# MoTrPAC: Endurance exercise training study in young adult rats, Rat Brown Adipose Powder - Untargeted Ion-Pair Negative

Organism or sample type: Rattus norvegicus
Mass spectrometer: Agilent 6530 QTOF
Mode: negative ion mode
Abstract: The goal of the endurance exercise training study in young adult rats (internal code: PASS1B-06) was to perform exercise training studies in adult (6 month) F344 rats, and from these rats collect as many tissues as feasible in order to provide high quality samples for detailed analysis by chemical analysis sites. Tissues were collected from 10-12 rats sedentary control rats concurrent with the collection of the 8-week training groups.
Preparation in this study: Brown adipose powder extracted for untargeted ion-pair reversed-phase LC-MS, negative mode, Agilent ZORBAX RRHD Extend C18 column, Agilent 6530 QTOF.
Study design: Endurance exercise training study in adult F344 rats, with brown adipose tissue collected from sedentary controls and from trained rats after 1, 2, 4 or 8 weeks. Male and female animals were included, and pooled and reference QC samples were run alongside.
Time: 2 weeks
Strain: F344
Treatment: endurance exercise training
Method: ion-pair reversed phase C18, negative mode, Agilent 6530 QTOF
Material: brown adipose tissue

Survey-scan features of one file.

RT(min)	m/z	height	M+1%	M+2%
9.04	940.199	3.3e3	-	-
9.06	1090.753	2.7e3	-	-
9.06	844.358	2.5e3	-	-
9.06	306.077	2.4e3	-	-
9.06	482.102	2.3e3	-	-
9.08	731.101	2.2e3	51	-
9.09	667.064	6.2e3	37	61
9.09	305.070	2.9e3	-	-
9.11	649.095	1.1e4	37	-
9.11	1194.786	6.0e3	94	-
9.11	980.189	4.6e3	60	25
9.11	960.209	3.8e3	40	-
9.11	773.197	2.5e3	48	-
9.11	1115.268	2.3e3	84	-
9.11	247.057	2.2e3	-	-
9.13	1007.240	9.8e3	42	28
9.13	1188.256	7.1e3	58	27
9.13	1029.220	3.8e3	45	34
9.13	671.074	2.2e3	-	-
9.14	576.105	9.3e3	29	13
9.14	740.087	2.8e3	33	-
9.14	201.997	2.4e3	-	-
9.14	683.109	2.3e3	-	-
9.16	117.020	1.0e4	7	-
9.16	485.102	6.9e3	26	15
9.16	625.160	3.6e3	31	-
9.18	146.966	9.3e3	-	-
9.18	279.010	4.0e3	-	-
9.18	397.037	3.8e3	-	-
9.18	272.994	2.7e3	-	-
9.18	342.006	2.5e3	-	-
9.18	1038.024	2.3e3	-	-
9.19	338.066	6.3e3	16	-
9.19	765.160	3.9e3	-	-
9.21	350.037	5.7e3	-	-
9.21	341.085	4.7e3	-	-
9.21	354.061	2.9e3	-	-
9.23	304.062	8.4e3	-	-
9.23	979.162	3.7e3	-	-
9.23	938.175	2.7e3	52	-
9.23	1182.175	2.7e3	36	-
9.23	232.011	2.6e3	-	-
9.23	218.968	2.3e3	-	-
9.23	250.021	2.1e3	-	-
9.24	712.067	1.1e4	-	-
9.24	1159.690	9.7e3	72	-
9.24	948.655	9.4e3	80	-
9.24	536.069	9.2e3	-	-
9.24	1065.164	8.4e3	66	-
9.24	564.064	8.2e3	-	-
9.24	959.645	7.9e3	65	-
9.24	176.936	7.9e3	-	-
9.24	1054.677	7.9e3	22	-
9.24	1092.119	7.1e3	28	-
9.24	1036.166	6.1e3	34	13
9.24	881.085	6.0e3	23	15
9.24	970.635	5.2e3	23	-
9.24	403.054	5.1e3	-	-
9.24	311.977	4.8e3	-	-
9.24	1076.656	4.1e3	-	-
9.24	854.128	4.0e3	28	-
9.24	523.013	3.8e3	-	-
9.24	1114.104	3.6e3	-	-
9.24	309.954	3.4e3	-	-
9.24	1058.153	3.3e3	-	-
9.24	923.101	3.1e3	-	-
9.24	1192.661	2.5e3	-	-
9.24	519.041	2.4e3	-	-
9.24	1043.696	2.4e3	-	-
9.24	120.982	2.3e3	-	-
9.24	730.077	2.2e3	-	-
9.26	557.092	7.9e3	28	-
9.26	1170.680	7.8e3	78	-
9.26	192.018	6.7e3	-	-
9.26	1181.671	5.4e3	33	-
9.26	670.050	4.8e3	-	-
9.26	163.937	4.7e3	-	-
9.26	718.147	4.1e3	27	20
9.26	903.067	2.9e3	33	-
9.26	506.040	2.6e3	-	-
9.26	971.144	2.2e3	-	-
9.26	459.014	2.1e3	-	-
9.27	676.064	8.5e3	27	-
9.27	768.127	5.8e3	25	-
9.27	1120.118	4.4e3	33	-
9.27	909.082	4.3e3	-	-
9.27	181.947	3.4e3	-	-
9.27	522.005	2.8e3	-	-
9.29	295.006	4.1e3	-	-
9.29	528.024	3.3e3	-	-
9.31	1079.174	6.4e3	-	-
9.31	1073.164	2.6e3	37	-
9.32	635.122	9.5e3	31	-
9.32	322.045	4.4e3	-	-
9.32	868.140	3.7e3	-	-
9.32	1048.123	3.2e3	-	-
9.32	931.134	2.5e3	42	-
9.32	960.203	2.2e3	-	-
9.34	815.106	9.2e3	39	17
9.34	837.087	8.2e3	-	-
9.34	783.095	3.2e3	-	-
9.34	859.069	2.6e3	-	-
9.34	720.099	2.5e3	-	-
9.34	1009.100	2.2e3	-	-
9.36	798.065	8.8e3	35	14
9.36	1170.126	7.9e3	45	-
9.36	689.047	6.6e3	14	-
9.36	1179.196	6.5e3	46	-
9.36	626.053	6.2e3	22	-
9.36	672.007	6.0e3	-	-
9.36	820.048	3.4e3	26	-
9.37	1131.103	1.1e4	41	-
9.37	1153.085	5.2e3	36	18
9.37	622.069	5.0e3	19	-
9.37	1192.106	4.5e3	42	-
9.37	1175.067	2.3e3	-	-
9.39	839.092	1.1e4	30	8
9.39	133.015	3.4e3	-	-
9.39	861.074	3.2e3	-	-
9.41	706.000	5.0e3	-	-
9.42	707.015	7.3e3	38	-
9.42	953.136	4.4e3	43	18
9.42	644.029	4.3e3	32	-
9.42	704.041	4.0e3	36	-
9.42	1010.076	3.8e3	-	-
9.42	726.030	3.3e3	30	-
9.42	650.032	2.7e3	-	-
9.42	729.003	2.3e3	23	-
9.44	1142.117	9.1e3	42	14
9.44	710.059	3.3e3	-	-
9.44	625.051	2.4e3	-	-
9.46	993.114	6.3e3	41	-
9.46	1164.099	5.9e3	41	15
9.46	614.128	5.7e3	-	-
9.46	798.011	5.3e3	28	-
9.46	791.995	3.0e3	20	-
9.46	975.119	2.8e3	35	-
9.46	882.989	2.5e3	-	-
9.46	924.266	2.4e3	40	-
9.46	803.104	2.4e3	-	-
9.46	1037.079	2.2e3	-	-
9.46	1186.084	2.2e3	-	-
9.47	1015.096	4.7e3	33	28
9.47	557.019	4.0e3	-	-
9.47	408.016	3.5e3	-	-
9.47	620.014	3.5e3	25	-
9.49	174.041	8.7e3	-	-
9.49	524.113	5.4e3	41	-
9.49	782.143	4.0e3	30	-
9.49	196.022	2.1e3	-	-
9.51	259.018	4.9e3	-	-
9.51	363.036	2.4e3	-	-
9.52	698.122	1.1e4	25	7
9.52	354.044	5.0e3	16	-
9.52	272.089	4.8e3	15	-
9.52	720.104	2.4e3	43	-
9.52	112.986	2.3e3	-	-
9.52	431.033	2.3e3	-	-
9.54	610.058	4.4e3	-	-
9.54	1177.157	2.4e3	-	-
9.54	686.123	2.0e3	28	-
9.56	673.052	8.3e3	31	-
9.56	695.034	4.1e3	-	-
9.57	725.045	2.8e3	-	-
9.57	489.072	2.5e3	44	-
9.59	703.061	3.6e3	-	-
9.59	640.067	3.4e3	-	-
9.59	217.003	3.2e3	-	-
9.59	225.926	2.7e3	-	-
9.59	130.945	2.2e3	-	-
9.61	161.914	2.5e3	-	-
9.62	749.190	1.0e4	-	-
9.62	404.150	4.0e3	-	-
9.62	326.194	2.9e3	-	-
9.62	771.170	2.3e3	-	-
9.64	834.982	3.4e3	-	-
9.64	704.110	2.4e3	-	-
9.64	919.958	2.1e3	-	-
9.66	750.002	6.3e3	21	-
9.66	659.009	5.0e3	20	-
9.66	1183.082	4.4e3	40	-
9.66	662.051	3.5e3	29	-
9.66	905.128	3.3e3	40	-
9.66	1170.217	3.2e3	32	-
9.66	382.100	2.9e3	-	-
9.66	791.083	2.8e3	-	-
9.66	1155.084	2.7e3	57	-
9.66	656.032	2.7e3	-	-
9.66	1177.069	2.4e3	53	-
9.66	1192.199	2.3e3	42	-
9.66	834.089	2.1e3	42	-
9.67	687.052	5.8e3	28	17
9.67	810.050	5.8e3	41	-
9.67	832.034	3.1e3	-	-
9.67	566.123	2.1e3	39	-
9.69	207.015	6.1e3	-	-
9.69	1045.053	5.8e3	42	14
9.69	135.030	4.0e3	-	-
9.69	1108.097	3.7e3	-	-
9.71	672.021	5.3e3	-	-
9.71	694.003	2.2e3	-	-
9.72	526.995	1.1e4	20	-
9.72	907.024	8.1e3	32	-
9.72	160.044	7.9e3	-	-
9.72	678.096	6.1e3	16	9
9.72	463.999	5.8e3	-	-
9.72	846.018	5.0e3	-	-
9.72	115.004	4.4e3	-	-
9.72	245.022	4.1e3	-	-
9.72	548.977	3.5e3	-	-
9.72	929.006	2.9e3	35	-
9.72	962.067	2.5e3	39	-
9.74	504.078	2.9e3	-	-
9.74	1107.140	2.7e3	-	-
9.74	628.011	2.5e3	-	-
9.74	868.001	2.4e3	-	-
9.74	487.974	2.4e3	-	-
9.76	184.987	2.6e3	-	-
9.77	1185.090	1.0e4	37	16
9.77	195.994	6.1e3	-	-
9.77	928.060	6.0e3	31	-
9.77	59.015	5.1e3	-	-
9.77	849.028	4.4e3	31	-
9.77	137.038	3.7e3	-	-
9.77	369.277	3.5e3	25	-
9.77	381.988	3.4e3	-	-
9.77	1146.072	2.3e3	-	-
9.77	1089.132	2.2e3	-	-
9.77	953.102	2.1e3	-	-
9.81	961.987	3.3e3	-	-
9.81	539.985	2.6e3	-	-
9.81	709.112	2.4e3	-	-
9.82	670.048	4.7e3	-	-
9.84	1001.985	4.8e3	41	-
9.84	1017.961	2.1e3	-	-
9.86	904.019	6.8e3	-	-
9.86	760.070	4.6e3	31	-
9.86	800.035	2.3e3	-	-
9.87	806.049	6.1e3	-	-
9.87	1107.144	4.1e3	45	38
9.87	765.061	3.9e3	-	-
9.87	1011.181	2.8e3	53	-
9.87	768.103	2.3e3	-	-
9.89	662.102	8.8e3	29	-
9.89	1026.094	6.2e3	-	-
9.89	1189.113	5.6e3	34	-
9.89	771.077	5.1e3	37	-
9.89	540.054	5.1e3	26	-
9.89	725.097	3.5e3	40	-
9.89	280.159	2.8e3	-	-
9.89	749.094	2.4e3	42	-
9.89	678.096	2.1e3	-	-
9.91	338.989	9.1e3	14	-
9.91	1169.096	4.3e3	41	29
9.91	545.974	3.8e3	-	-
9.92	523.990	1.1e4	21	-
9.92	1135.110	9.2e3	42	15
9.92	788.001	5.5e3	26	18
9.92	1089.130	4.7e3	42	-
9.92	973.002	3.9e3	27	-
9.92	1129.096	3.9e3	46	-
9.92	441.041	3.8e3	-	-
9.92	1193.050	3.1e3	42	-
9.92	1157.092	3.0e3	-	-
9.94	1021.091	9.4e3	35	13
9.94	657.057	5.4e3	25	-
9.94	594.061	4.8e3	19	-
9.94	530.007	4.4e3	20	-
9.94	869.048	3.8e3	32	-
9.94	526.966	3.5e3	-	-
9.94	905.963	3.4e3	52	-
9.94	969.099	3.3e3	-	-
9.94	868.072	3.0e3	-	-
9.96	532.981	1.1e4	14	-
9.96	918.998	4.6e3	27	-
9.96	891.009	4.0e3	-	-
9.96	525.947	3.0e3	-	-
9.96	773.084	2.9e3	44	-
9.96	1043.073	2.9e3	-	-
9.96	980.930	2.7e3	36	-
9.97	780.035	5.8e3	24	-
9.97	617.959	4.6e3	16	-
9.97	376.119	4.2e3	-	-
9.97	353.005	4.1e3	-	-
9.97	550.901	2.6e3	-	-
9.97	553.902	2.3e3	-	-
9.97	1038.171	2.2e3	40	-
9.97	978.931	2.1e3	98	-
9.97	551.902	2.1e3	-	-
9.99	673.969	2.8e3	-	-
10.01	640.031	5.7e3	28	-
10.01	609.129	5.6e3	26	-
10.01	405.074	3.7e3	-	-
10.01	662.013	2.6e3	-	-
10.02	405.071	3.7e3	-	-
10.02	405.029	3.5e3	-	-
10.02	275.997	3.1e3	-	-
10.02	297.980	2.4e3	-	-
10.04	298.070	5.8e3	-	-
10.04	788.037	3.6e3	72	-
10.04	827.128	2.6e3	46	-
10.06	1111.167	1.1e4	37	-
10.06	790.036	4.2e3	45	40
10.06	1133.151	4.2e3	39	-
10.06	876.165	2.9e3	39	-
10.06	784.040	2.6e3	-	-
10.06	910.104	2.4e3	-	-
10.06	898.147	2.3e3	-	-
10.06	782.111	2.2e3	41	-
10.07	389.079	5.8e3	-	-
10.07	791.098	4.4e3	33	21
10.07	604.105	3.9e3	-	-
10.07	769.115	2.8e3	28	-
10.07	246.017	2.7e3	-	-
10.07	763.098	2.4e3	-	-
10.09	700.108	2.7e3	-	-
10.09	940.222	2.4e3	-	-
10.09	960.176	2.1e3	49	-
10.11	938.193	7.6e3	46	-
10.11	457.604	2.9e3	38	-
10.11	515.088	2.7e3	-	-
10.11	876.074	2.1e3	-	-
10.12	605.135	8.1e3	28	12
10.12	443.125	2.7e3	-	-
10.14	668.148	2.8e3	37	-
10.14	803.838	2.6e3	22	-
10.14	371.105	2.1e3	-	-
10.16	700.174	2.7e3	26	-
10.16	871.229	2.7e3	-	-
10.17	1051.948	3.6e3	-	-
10.17	805.987	2.5e3	-	-
10.17	1062.018	2.2e3	-	-
10.19	644.147	6.0e3	28	19
10.19	964.229	5.1e3	55	32
10.19	540.074	3.7e3	25	-
10.19	338.989	3.0e3	-	-
10.19	484.077	2.2e3	-	-
10.24	124.984	4.5e3	-	-
10.24	467.181	4.3e3	21	-
10.27	772.159	3.6e3	42	21
10.27	726.171	3.4e3	40	-
10.27	664.128	2.3e3	-	-
10.27	633.127	2.1e3	-	-
10.29	422.088	8.3e3	16	-
10.29	326.194	3.1e3	-	-
10.29	444.070	2.6e3	-	-
10.32	231.944	2.7e3	-	-
10.36	225.927	3.4e3	-	-
10.39	345.134	6.4e3	28	-
10.39	694.129	3.8e3	36	-
10.39	289.068	2.7e3	-	-
10.42	521.983	9.2e3	18	-
10.42	388.061	5.7e3	-	-
10.42	410.043	4.9e3	-	-
10.42	403.010	4.2e3	-	-
10.42	629.157	2.5e3	25	-
10.42	495.021	2.5e3	-	-
10.42	665.155	2.1e3	-	-
10.44	971.201	4.6e3	51	21
10.44	653.154	3.8e3	-	-
10.44	832.062	2.9e3	-	-
10.46	161.914	2.1e3	-	-
10.51	493.106	3.8e3	32	-
10.52	571.854	3.4e3	-	-
10.54	462.066	3.5e3	27	-
10.54	512.114	3.4e3	-	-
10.54	543.964	3.2e3	-	-
10.54	484.048	2.3e3	-	-
10.56	515.089	1.1e4	23	8
10.56	600.066	7.4e3	22	-
10.56	798.235	6.1e3	38	-
10.56	509.139	4.2e3	-	-
10.56	685.043	3.9e3	25	-
10.56	883.211	3.7e3	37	-
10.56	896.093	3.6e3	41	-
10.56	316.921	3.6e3	-	-
10.56	874.110	3.2e3	55	-
10.56	795.260	3.0e3	39	-
10.56	1081.379	2.7e3	-	-
10.56	509.072	2.6e3	-	-
10.56	130.944	2.4e3	-	-
10.56	628.928	2.4e3	-	-
10.56	594.050	2.4e3	41	-
10.56	770.021	2.2e3	-	-
10.57	634.929	6.1e3	-	-
10.57	719.907	5.1e3	13	-
10.57	401.898	3.7e3	-	-
10.57	486.876	3.5e3	-	-
10.57	628.935	2.9e3	-	-
10.57	656.831	2.5e3	-	-
10.59	612.947	9.6e3	-	-
10.59	804.885	3.3e3	26	-
10.59	465.107	2.8e3	-	-
10.59	504.943	2.7e3	-	-
10.59	889.862	2.4e3	-	-
10.59	231.944	2.4e3	-	-
10.61	347.150	6.7e3	-	-
10.61	962.902	3.1e3	-	-
10.61	411.148	2.5e3	-	-
10.62	792.945	9.0e3	17	-
